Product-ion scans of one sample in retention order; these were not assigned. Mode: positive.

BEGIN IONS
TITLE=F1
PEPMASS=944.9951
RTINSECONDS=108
243.9556 21
439.0231 28
631.7881 23
691.6801 26
742.6596 12
742.7518 12
744.6513 33
744.7002 28
778.9020 23
845.6405 20
874.6300 18
925.8754 12
944.9967 100
END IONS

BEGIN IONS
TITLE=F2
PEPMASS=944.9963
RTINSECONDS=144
296.1453 62
349.8487 70
376.1433 62
568.1759 50
692.7739 100
793.8690 80
906.6223 55
END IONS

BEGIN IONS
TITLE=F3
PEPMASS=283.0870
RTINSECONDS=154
104.9039 9
118.9988 14
119.0357 11
125.9847 9
136.0610 100
137.0650 18
172.9338 6
180.9036 10
192.9447 15
194.9458 13
212.9779 10
216.9285 10
221.9252 13
225.1118 11
229.9870 7
232.8722 11
234.9023 5
234.9328 7
236.9074 8
243.0826 11
247.2394 7
249.9473 7
252.0566 11
263.1201 7
265.9361 6
279.9378 10
END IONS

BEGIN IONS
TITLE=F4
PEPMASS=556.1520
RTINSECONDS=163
119.0336 13
136.0604 100
137.0639 28
138.0552 15
144.0656 16
199.1081 16
207.0622 19
226.1283 20
255.0705 9
316.8627 11
327.1041 12
341.1120 14
343.0812 16
357.2392 13
372.1939 15
373.2120 13
411.3518 6
412.8588 23
414.9682 6
425.0667 15
427.1865 20
433.0431 18
441.4365 17
485.8789 12
539.6265 18
543.9902 8
551.3113 10
END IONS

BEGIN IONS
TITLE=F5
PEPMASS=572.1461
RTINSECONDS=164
95.0084 13
111.0704 13
112.0459 11
113.0508 10
127.0706 10
128.0483 11
135.0317 11
136.0562 18
136.0910 15
152.0585 100
161.0589 13
169.1341 10
291.1088 10
316.1794 10
337.1357 10
353.1922 9
379.1951 11
412.2202 9
413.1096 10
413.2107 12
454.7187 12
505.2784 13
506.2362 12
506.8543 12
506.9081 14
510.4449 9
550.2512 13
564.2838 15
END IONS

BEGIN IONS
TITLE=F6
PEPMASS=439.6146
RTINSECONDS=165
116.0647 8
129.0976 9
136.0611 100
137.0635 34
143.1189 10
149.0599 10
173.0910 9
186.1258 8
195.9364 10
201.1154 12
216.0880 47
239.1501 10
281.1248 12
291.1088 8
294.3503 12
303.1837 9
320.6931 10
328.7259 12
330.1093 9
332.0761 8
344.6793 12
345.9329 9
347.7490 9
347.8900 11
389.7188 9
416.0190 11
424.2547 10
428.2196 10
END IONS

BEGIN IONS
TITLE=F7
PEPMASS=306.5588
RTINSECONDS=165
111.0412 42
112.0501 39
127.0505 51
136.0601 100
152.0623 41
154.9435 45
172.9525 44
183.1109 52
190.1330 51
193.0336 48
209.0179 45
216.9641 50
218.0412 42
220.1090 53
231.0480 47
233.1157 42
247.9759 43
251.9781 54
254.9882 39
258.0449 50
259.0721 39
265.9871 42
266.9989 49
268.9047 57
279.0268 57
289.1226 50
293.0579 39
300.9219 44
END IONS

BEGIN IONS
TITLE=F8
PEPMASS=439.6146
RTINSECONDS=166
115.0839 13
120.0848 15
130.0696 14
136.0607 100
137.0610 25
181.0619 15
183.1127 13
187.0774 13
201.0987 26
202.0678 15
219.0032 11
227.1232 11
244.9390 12
277.1649 16
281.0082 12
305.0476 13
310.1680 13
314.0777 16
322.2384 12
335.7196 12
337.3114 19
358.8023 14
374.1511 13
388.2826 12
390.8711 18
394.2227 15
435.9099 14
436.2549 14
END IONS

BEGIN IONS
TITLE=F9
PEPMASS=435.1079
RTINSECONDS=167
98.9732 9
117.0704 9
120.0673 8
124.0424 8
127.0549 10
136.0613 100
152.0587 13
162.0638 11
214.1241 9
216.0884 30
217.0931 10
245.1633 9
257.0388 10
275.1773 9
298.1767 11
302.6920 10
323.2216 8
331.6770 9
334.2990 9
345.0471 9
346.0553 8
347.9126 12
366.9185 8
371.9178 14
372.2441 8
379.9669 10
392.1469 9
402.0572 10
END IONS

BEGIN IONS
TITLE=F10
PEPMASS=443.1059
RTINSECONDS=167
110.0974 16
115.0444 17
129.0991 16
134.0327 20
136.0620 92
151.0738 19
152.0571 100
161.0570 19
170.0958 16
191.0451 16
213.1177 16
216.0899 17
232.0831 21
312.1268 20
317.9089 24
323.0928 19
327.1656 17
337.2200 16
346.8666 23
351.1831 19
353.2298 18
357.2282 21
363.8942 16
383.2013 16
398.8354 16
423.1776 21
424.3657 17
440.8893 20
END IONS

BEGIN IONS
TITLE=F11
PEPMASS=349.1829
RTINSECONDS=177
101.0710 11
107.0450 10
114.1007 14
120.0783 9
129.1023 13
136.0238 11
144.0634 9
156.9815 14
168.1187 14
173.1226 11
177.0330 14
183.1252 9
184.9468 12
190.9654 10
211.1814 10
220.0766 9
228.9053 9
241.1354 11
252.8951 10
257.1793 14
266.9014 16
268.0862 11
270.0220 10
280.1016 12
288.9028 9
301.0393 13
304.3737 12
349.1843 100
END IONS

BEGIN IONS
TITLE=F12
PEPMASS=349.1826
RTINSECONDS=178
110.0669 11
112.0879 11
119.0141 11
120.0803 13
125.0662 11
139.0531 12
144.1014 22
146.0598 12
158.8821 13
166.0631 11
168.9789 12
195.0015 10
195.0543 13
196.0367 13
228.8990 12
240.0994 11
247.1395 13
253.1607 12
269.1100 16
280.0646 18
286.1724 13
292.8975 13
296.8754 13
300.0626 15
303.1732 12
309.0506 13
333.2080 14
349.1834 100
END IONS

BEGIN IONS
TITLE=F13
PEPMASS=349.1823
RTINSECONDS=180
109.9970 9
112.0794 10
113.0612 9
123.0423 9
130.0830 8
139.0811 8
144.0965 6
152.1075 11
156.0575 10
159.0943 11
169.1262 7
178.1066 10
181.0562 8
190.1272 6
198.0871 7
202.0476 8
203.9161 11
238.1404 8
252.0977 8
268.1378 10
281.1045 8
286.8829 11
289.1492 7
297.1667 7
299.2217 8
306.9792 8
345.8770 7
349.1826 100
END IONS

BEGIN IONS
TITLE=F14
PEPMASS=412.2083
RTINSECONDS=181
98.9890 8
102.0617 9
120.0781 9
124.9994 17
128.0393 8
129.1035 8
139.0508 8
156.0751 8
179.1601 8
179.9575 8
184.0719 100
185.0778 8
195.0432 11
201.1273 8
201.1549 10
219.9081 10
226.9641 8
229.1398 9
237.1436 11
259.0782 9
270.9512 10
273.0880 9
301.9616 8
306.1536 10
317.0860 8
349.1644 8
352.8743 10
381.2284 10
END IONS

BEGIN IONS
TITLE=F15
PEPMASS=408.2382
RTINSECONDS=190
115.0486 16
129.0593 17
132.1112 19
148.0728 17
157.1087 17
170.0621 20
180.0885 18
199.1055 16
246.1177 17
251.1122 22
251.1416 18
258.1599 18
264.9283 19
265.8912 18
272.1706 18
273.8916 17
275.1542 17
288.2063 23
317.8983 18
319.8279 17
337.2273 18
351.1980 18
362.1234 17
365.6616 17
387.2269 19
393.7012 19
396.7912 17
408.2432 100
END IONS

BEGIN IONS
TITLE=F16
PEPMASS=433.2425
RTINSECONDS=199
101.9482 7
117.0575 8
120.0814 35
121.0846 8
130.1105 7
155.0427 7
155.0972 8
166.0582 8
169.1337 100
170.1297 13
175.0737 8
177.0992 8
188.1024 7
189.1201 24
197.1282 58
201.1383 7
204.1014 9
215.0455 7
217.1331 26
231.1131 11
236.1111 8
245.1284 27
253.1548 8
259.0754 7
286.1766 37
287.1837 8
297.1880 8
391.2058 8
END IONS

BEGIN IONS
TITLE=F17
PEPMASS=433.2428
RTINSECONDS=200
98.0643 13
103.0534 11
120.0803 49
126.0573 11
144.0657 21
169.1321 100
170.1329 14
175.0446 13
189.1231 19
190.1247 11
197.1296 43
202.1367 14
216.9259 10
217.1327 45
226.1195 13
245.1256 32
246.1401 12
255.1438 13
263.0980 21
266.8883 12
277.1152 12
286.1779 14
295.0235 11
298.1560 14
303.8391 11
318.9423 10
326.3130 11
345.0490 13
END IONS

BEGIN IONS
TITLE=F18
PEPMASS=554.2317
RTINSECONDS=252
137.0617 20
160.9863 15
163.1092 16
165.1284 17
175.1131 13
177.0885 21
177.1203 14
179.1070 26
189.1326 14
224.1577 14
231.1754 26
232.1738 16
250.1879 24
277.1793 100
278.1767 20
324.1667 18
334.8814 16
340.1535 14
351.2134 62
376.0357 14
385.0891 18
403.9908 17
405.3480 24
421.8276 15
452.2355 14
467.3026 15
496.2383 18
512.7769 14
END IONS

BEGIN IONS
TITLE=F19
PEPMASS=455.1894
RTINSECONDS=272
139.0057 8
153.0885 9
185.0115 6
186.0388 6
193.9690 8
209.0781 11
230.9086 7
235.0641 7
240.8972 8
249.9100 8
250.8607 8
267.1190 8
268.1217 7
269.1067 10
277.1083 7
297.1360 6
302.3559 8
325.1274 9
326.9241 7
331.4013 11
348.3986 10
351.2573 7
355.2221 9
361.4001 9
371.9174 8
381.2050 8
451.8585 9
455.1872 100
END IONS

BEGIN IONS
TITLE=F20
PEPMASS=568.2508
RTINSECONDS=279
111.0432 12
119.0793 12
129.0682 10
137.0596 32
143.1165 11
144.0656 12
149.0915 14
163.0761 14
167.1050 10
183.1270 13
199.0941 12
204.1836 10
231.1743 25
249.1841 21
260.0542 12
265.0544 10
272.1614 10
277.1781 95
278.1859 38
279.9548 11
351.2175 100
352.2146 28
364.2146 18
366.2363 11
383.2420 21
385.4522 12
412.4061 13
421.3861 14
END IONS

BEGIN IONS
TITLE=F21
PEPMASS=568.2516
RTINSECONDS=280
101.0068 21
106.0506 15
125.0572 15
137.0592 19
138.0784 15
161.0976 16
173.0228 13
185.0492 14
195.1153 13
197.0772 14
203.1787 13
231.1685 26
235.1433 12
249.1842 25
250.1883 13
277.1800 100
278.1830 25
293.0982 14
306.0906 19
315.7970 15
349.2383 19
351.2168 51
365.2006 13
380.1757 15
384.2648 16
429.3399 17
507.2166 14
548.3335 15
END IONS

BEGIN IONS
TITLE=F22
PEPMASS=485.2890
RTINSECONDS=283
149.1378 23
155.0921 21
181.0538 23
241.1507 18
250.1428 20
253.1380 26
261.1551 20
275.9139 24
287.0553 18
313.0873 19
319.2411 36
337.2458 34
338.2586 35
343.1257 19
360.8936 19
412.2817 100
413.2860 81
413.4820 22
414.7537 20
420.4635 30
430.2946 52
431.2988 32
448.3017 19
449.1977 20
449.3200 19
450.0163 22
467.2725 22
470.2891 27
END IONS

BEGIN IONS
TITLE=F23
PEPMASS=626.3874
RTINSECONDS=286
98.0586 20
104.1062 18
136.0771 13
182.0781 14
295.1121 18
295.1394 19
307.0980 18
328.8485 16
343.2987 20
367.1736 14
373.1620 22
395.3254 17
410.8716 13
416.2299 14
417.0017 15
429.1795 14
441.2316 17
445.3252 18
454.4173 16
459.8722 15
464.9777 20
498.2482 22
528.8262 16
542.1675 16
576.3599 17
581.3204 16
624.3846 33
626.3846 100
END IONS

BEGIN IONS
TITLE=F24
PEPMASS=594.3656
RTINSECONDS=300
104.1058 32
105.1039 15
122.0334 15
132.1006 30
143.1140 13
178.1067 35
179.9574 13
184.0706 13
185.0358 13
232.9301 13
254.8798 14
303.1931 52
332.7321 17
351.1491 13
361.0974 15
373.2657 13
377.2349 24
391.1736 15
404.3185 16
422.2237 15
434.0582 13
434.8920 17
485.5191 14
502.0222 17
548.3665 14
576.3429 23
577.3430 16
594.3632 100
END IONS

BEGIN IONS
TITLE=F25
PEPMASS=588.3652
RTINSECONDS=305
109.0286 18
124.9992 20
131.9601 16
136.0770 25
173.0333 23
184.0711 100
185.0767 21
186.0714 20
220.9421 19
251.0782 18
258.1116 23
260.0560 16
343.2728 15
367.9366 18
369.8515 19
376.0700 19
391.3507 20
412.3129 20
417.3064 22
433.0885 18
443.8774 16
456.8172 16
463.3525 19
472.8812 16
485.2769 15
488.7914 23
583.2410 24
588.3632 17
END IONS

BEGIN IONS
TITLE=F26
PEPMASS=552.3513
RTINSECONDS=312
104.1060 24
105.1100 14
132.0997 25
161.1326 14
163.0761 14
184.0720 34
191.1055 14
211.1494 14
223.1010 14
235.1326 16
241.0424 14
241.1073 14
298.0940 15
339.1850 15
363.2298 16
377.3603 16
380.0364 14
395.4838 18
413.3644 16
421.8600 15
426.2081 15
463.2072 14
534.3430 79
535.3354 15
535.3555 28
550.2651 17
550.3313 23
552.3558 100
END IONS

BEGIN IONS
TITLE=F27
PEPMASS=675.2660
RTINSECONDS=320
97.0249 14
105.0735 21
121.1004 18
133.1022 22
135.1179 26
137.0587 13
159.1174 25
161.1317 23
163.0632 12
173.0932 17
173.1355 13
175.1488 14
184.0764 13
187.1064 12
211.1526 13
213.1632 16
215.1788 51
216.1852 16
229.1975 17
239.1402 13
257.1912 34
275.2034 17
306.1715 13
323.1574 13
331.2208 18
408.0815 13
506.7968 13
675.2641 100
END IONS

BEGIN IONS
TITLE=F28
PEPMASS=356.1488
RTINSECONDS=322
119.0847 9
124.9953 12
131.0035 21
140.9837 11
145.0489 9
147.0316 26
156.0366 100
158.9956 20
160.9917 10
173.0118 12
189.0056 12
191.0358 22
192.0398 15
194.0974 19
203.0232 22
217.0375 22
219.0536 10
228.0564 35
237.0608 13
261.0276 22
275.1234 86
279.0432 16
293.0556 33
311.0624 26
313.1520 15
331.1583 15
340.1580 9
356.1499 38
END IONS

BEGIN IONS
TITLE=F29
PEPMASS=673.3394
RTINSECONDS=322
105.0695 28
107.0856 51
117.0694 21
121.1006 21
131.0847 30
143.0883 32
161.0927 28
161.1336 30
163.0598 39
169.1019 25
171.1177 34
173.1336 40
175.1492 38
185.1366 28
187.1505 45
197.1342 25
205.1265 23
213.1606 29
215.1810 100
216.1844 32
229.1934 60
239.1797 63
240.1796 20
257.1918 57
275.2007 31
331.2323 34
349.2391 42
493.2811 29
END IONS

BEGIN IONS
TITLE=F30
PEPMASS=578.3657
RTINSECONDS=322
104.1058 73
107.9697 18
115.0510 14
132.1041 35
133.0969 24
145.0686 17
184.0706 42
234.1321 14
274.0961 14
291.2420 16
325.1320 18
348.0247 16
352.9763 14
353.2044 17
356.1385 16
359.0669 14
402.0820 16
407.2543 17
419.2086 14
454.1472 15
508.2722 15
513.6212 18
560.3614 75
560.4518 19
561.3708 20
562.3582 15
575.2635 17
578.3698 100
END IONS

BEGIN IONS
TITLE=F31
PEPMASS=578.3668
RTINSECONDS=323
104.1079 50
132.1019 39
139.0722 14
160.9865 16
168.0311 15
178.1136 22
183.1784 14
184.0753 47
220.1181 15
222.9380 15
239.1218 12
269.2183 16
317.9341 13
323.8515 14
337.2057 16
359.2174 14
361.0831 13
374.8446 13
381.1747 13
386.3521 20
391.2021 14
400.4352 17
461.8213 16
465.6569 12
560.3606 35
561.3694 18
562.3646 29
578.3638 100
END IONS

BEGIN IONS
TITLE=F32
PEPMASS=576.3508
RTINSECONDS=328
104.1063 100
132.1004 34
132.9841 15
156.0328 20
160.1213 15
209.0782 14
277.1946 15
291.2311 12
306.1525 17
334.1679 12
340.8843 12
346.1882 17
347.1111 12
349.2277 13
372.9124 12
387.2282 19
406.3141 15
422.2977 15
426.2617 12
443.2197 13
495.0818 13
495.2191 12
517.2842 20
535.1747 12
549.3041 12
560.3508 67
561.3591 23
576.3503 93
END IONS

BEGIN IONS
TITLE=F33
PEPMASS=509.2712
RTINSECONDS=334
101.9533 7
107.9695 7
123.0802 5
131.0862 6
132.9819 6
156.0430 8
170.9614 5
196.1290 8
203.0532 8
215.0980 6
221.1586 7
236.1478 7
239.1032 6
259.0722 6
279.1499 5
289.1499 6
310.1436 9
331.0723 7
335.2569 6
344.0187 6
346.9150 6
350.0207 8
408.2182 6
420.8231 6
462.4714 8
471.7879 5
499.9074 6
509.2718 100
END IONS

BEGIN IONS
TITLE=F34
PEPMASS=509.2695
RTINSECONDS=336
104.1070 56
104.1260 16
105.1081 17
132.1016 27
132.9980 17
160.9258 16
169.1110 18
185.0740 21
194.9462 16
234.1317 18
234.1531 25
237.0979 16
252.1014 20
256.9017 17
260.9720 19
281.0984 15
293.9137 17
309.2470 14
339.9629 16
349.0309 17
368.1778 19
374.0280 17
374.8560 14
388.0906 24
404.7995 16
413.3285 17
472.2504 15
509.2723 100
END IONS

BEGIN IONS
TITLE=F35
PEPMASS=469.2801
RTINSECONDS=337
104.1087 8
119.0837 7
181.1423 9
184.0724 100
185.0742 16
186.0784 8
187.0775 8
209.0753 8
243.1608 11
244.1300 10
253.1642 9
287.1061 7
303.9468 8
309.9070 10
311.1573 8
327.0866 10
327.9510 11
332.1050 9
332.8780 8
333.8918 7
347.2375 12
367.0559 10
375.3339 8
387.8279 8
388.8594 10
391.1507 10
409.2200 7
449.3203 8
END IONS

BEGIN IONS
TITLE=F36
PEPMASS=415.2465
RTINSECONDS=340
107.0838 21
109.1077 10
119.0845 100
120.0956 10
131.0860 12
136.0794 10
139.0367 11
144.0967 11
163.0837 12
165.0861 12
175.0235 11
177.1246 12
193.0168 11
197.0970 10
209.0552 12
211.1118 12
224.9389 13
233.9549 13
235.0948 10
249.1239 11
252.0822 14
274.9460 10
275.9039 11
294.9003 11
301.9133 10
303.1109 12
336.1498 14
352.8632 10
END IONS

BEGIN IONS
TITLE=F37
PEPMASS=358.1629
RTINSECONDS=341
107.0863 18
116.0112 17
147.0305 18
156.0354 80
158.0229 18
158.9650 17
158.9933 38
163.1491 29
171.0820 17
191.0396 31
202.0423 16
219.0571 19
228.0556 70
232.9354 18
235.0857 17
237.0639 31
247.0896 17
261.0297 23
277.1360 100
278.1388 24
286.9238 16
293.0517 45
294.0578 16
316.1124 17
335.1852 22
338.2440 17
349.1572 16
358.1624 34
END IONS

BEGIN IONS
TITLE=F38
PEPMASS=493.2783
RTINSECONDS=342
93.0697 48
97.0284 60
101.0241 44
105.0703 54
106.0723 30
107.0857 49
109.0283 38
117.0705 65
119.0843 100
121.0632 43
121.1013 64
127.0403 69
129.0536 45
131.0874 94
133.0999 57
135.1133 28
141.0530 27
145.0457 34
145.1001 42
147.1148 63
155.0688 46
157.1012 26
159.1171 50
187.1136 26
201.0746 34
215.1787 26
229.1992 26
331.2320 33
END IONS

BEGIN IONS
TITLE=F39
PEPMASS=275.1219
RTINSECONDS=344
93.0709 15
99.9863 21
113.9922 15
117.0231 20
117.0726 16
118.0285 18
119.0851 29
128.0192 15
131.0013 100
143.0572 15
147.0334 16
149.0113 30
152.9444 15
153.0912 18
156.0367 30
162.9823 16
180.9469 15
188.9696 17
191.0217 23
193.9722 28
194.9407 15
198.9568 15
201.0056 15
202.1132 19
205.0379 16
211.9874 29
212.1225 17
227.0154 16
END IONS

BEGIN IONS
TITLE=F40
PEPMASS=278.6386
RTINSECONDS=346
91.0544 45
104.1073 65
112.9909 92
121.0945 46
129.0752 39
139.0315 49
157.0065 40
162.9447 61
167.0084 37
170.9561 38
177.0160 41
177.1017 37
178.9766 39
181.0278 57
184.0737 100
185.0741 36
189.0233 37
192.9583 59
197.0498 37
210.0955 37
215.1801 63
216.9730 49
230.9531 40
236.9509 41
240.0284 51
263.0885 41
267.0413 36
277.0955 37
END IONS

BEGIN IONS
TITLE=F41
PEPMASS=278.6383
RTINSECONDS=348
91.0545 25
111.0252 15
112.9933 17
118.0272 19
119.0165 12
119.0846 13
126.0230 17
127.0380 16
131.0004 100
133.1019 21
135.1079 11
142.9998 12
147.0300 34
149.0111 73
156.0373 66
157.0390 27
159.0003 21
161.0717 11
163.0686 11
167.0882 11
172.0300 20
177.0074 13
182.0086 12
191.0228 15
203.1416 11
205.0343 11
217.0403 14
241.1974 11
END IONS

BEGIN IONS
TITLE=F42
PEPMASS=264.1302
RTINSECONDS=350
98.9772 12
101.0230 13
111.0223 13
116.0091 13
118.0293 25
119.0186 14
121.0069 16
121.0266 13
131.0020 98
131.0315 15
133.0029 11
134.0212 12
147.0328 36
149.0128 38
156.0351 100
173.0163 14
191.0258 24
203.0203 20
203.1273 12
204.0274 13
206.9802 13
209.0899 15
215.0717 14
219.0180 12
227.0165 17
227.0371 12
259.1074 12
262.1274 12
END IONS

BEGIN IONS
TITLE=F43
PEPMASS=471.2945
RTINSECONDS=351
92.0618 13
99.0822 11
102.0237 10
109.1069 12
121.0616 10
121.1011 12
128.0462 11
129.0532 14
129.1000 11
133.1037 12
136.1167 14
143.0667 10
144.0968 11
156.0354 10
159.0579 12
178.9819 11
184.0748 15
204.0558 13
206.0364 12
218.1471 12
236.1479 100
237.1538 13
309.2399 18
310.2508 19
315.8684 12
403.2465 20
452.3363 19
453.3300 17
END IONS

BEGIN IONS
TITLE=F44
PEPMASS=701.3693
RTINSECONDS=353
129.0524 3
156.0303 4
213.1001 3
263.2366 3
291.0375 3
291.1394 3
321.0425 3
347.0999 3
353.1848 3
359.1804 10
359.6658 3
360.1698 3
365.1668 3
370.0471 3
372.2247 2
393.1996 2
401.2752 3
402.2126 3
469.2274 3
499.6932 3
502.3348 3
534.7697 2
539.3261 5
551.7602 3
575.2809 3
617.3411 3
667.3199 2
701.3719 100
END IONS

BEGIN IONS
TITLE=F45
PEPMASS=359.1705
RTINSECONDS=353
91.0562 14
131.0000 17
132.0242 12
146.9849 12
147.0296 35
156.0357 66
158.9993 55
163.1193 13
165.0900 12
182.0298 20
191.0244 35
200.0462 13
206.1219 14
215.0190 13
219.0490 13
227.0151 12
228.0568 39
237.0642 34
278.1456 100
279.0380 14
293.0544 19
294.0551 20
297.0401 12
311.0671 35
337.2101 15
337.2723 16
343.1219 14
359.1697 87
END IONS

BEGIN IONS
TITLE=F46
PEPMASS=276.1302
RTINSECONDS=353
103.0230 19
105.0695 33
109.1020 21
112.9913 43
118.0283 19
119.0844 31
120.0934 19
123.0447 17
129.0547 21
131.0012 100
132.9978 20
133.0621 18
134.9928 17
142.9761 20
147.0312 43
149.0114 43
156.0367 44
158.0829 21
159.9979 19
161.0666 22
170.9606 36
194.9331 17
212.9491 18
215.0219 18
233.0315 37
245.0354 28
251.0563 17
276.1320 19
END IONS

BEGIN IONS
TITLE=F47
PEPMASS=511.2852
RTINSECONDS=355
104.1061 12
119.0859 4
137.0983 4
147.1172 4
149.1329 4
159.1170 4
161.1403 4
173.1357 4
177.0127 4
180.0724 4
203.0705 4
241.1895 4
279.1516 4
280.1181 5
283.1775 5
317.0508 4
322.1240 4
343.1294 5
343.2695 4
349.2337 6
351.2502 5
361.1508 4
378.7885 4
403.0514 4
423.8042 4
453.1035 4
494.0154 4
511.2870 100
END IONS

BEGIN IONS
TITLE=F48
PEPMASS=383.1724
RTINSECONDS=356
110.1078 16
131.0025 20
139.1166 13
148.0534 13
156.0341 14
158.9926 12
169.0980 14
189.1710 13
191.0204 26
219.0490 13
220.9927 18
221.1182 28
228.0576 29
237.0640 13
248.1200 13
254.1435 12
255.1216 13
261.0299 12
278.0801 15
293.0628 27
293.1090 16
302.1481 100
311.0834 18
312.9078 13
314.1482 17
327.0937 13
381.2740 17
383.1716 30
END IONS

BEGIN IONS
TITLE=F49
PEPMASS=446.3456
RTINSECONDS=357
97.0313 30
101.0230 13
109.0338 15
115.0380 19
137.0598 17
157.0588 13
159.0654 13
169.0799 14
194.0053 16
211.2029 34
218.1412 13
229.2119 13
232.0049 13
236.1486 100
237.0886 14
237.1494 27
239.0467 15
245.0730 13
280.9482 14
285.2420 54
286.2449 14
287.2409 13
302.9622 16
351.9556 15
356.0707 16
357.1267 14
428.3315 21
446.3445 50
END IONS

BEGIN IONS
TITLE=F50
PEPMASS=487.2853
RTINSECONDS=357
123.1154 2
137.1332 2
151.0298 2
156.0354 2
173.0284 2
184.0763 2
186.1232 2
198.0567 4
203.0499 6
216.0611 4
217.0374 2
218.0647 2
252.1341 2
254.1308 2
259.0752 4
261.1329 2
282.9130 2
283.0503 2
283.2766 2
293.0885 2
310.0839 2
328.1996 2
333.1175 2
348.8635 2
370.1889 2
442.3992 2
473.3104 2
487.2877 100
END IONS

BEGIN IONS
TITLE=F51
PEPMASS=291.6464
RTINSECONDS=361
104.1055 53
115.9556 25
124.9979 25
125.0508 23
129.0706 21
134.0627 24
134.9398 23
152.0538 28
162.9452 39
166.0617 49
167.0444 23
180.9573 33
181.1022 22
182.0246 22
184.0412 23
184.0736 100
198.9632 31
211.9775 21
223.0636 43
236.9811 22
240.0262 31
240.0993 72
241.9241 22
247.1461 22
264.1386 22
267.1421 22
273.1772 22
278.8540 23
END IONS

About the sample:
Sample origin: Acropora yongei
Mass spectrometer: maXis
Method: C18 UPLC, positive ESI, maXis Q-TOF
Material: coral tissue extract
Extract: 70% methanol
Title: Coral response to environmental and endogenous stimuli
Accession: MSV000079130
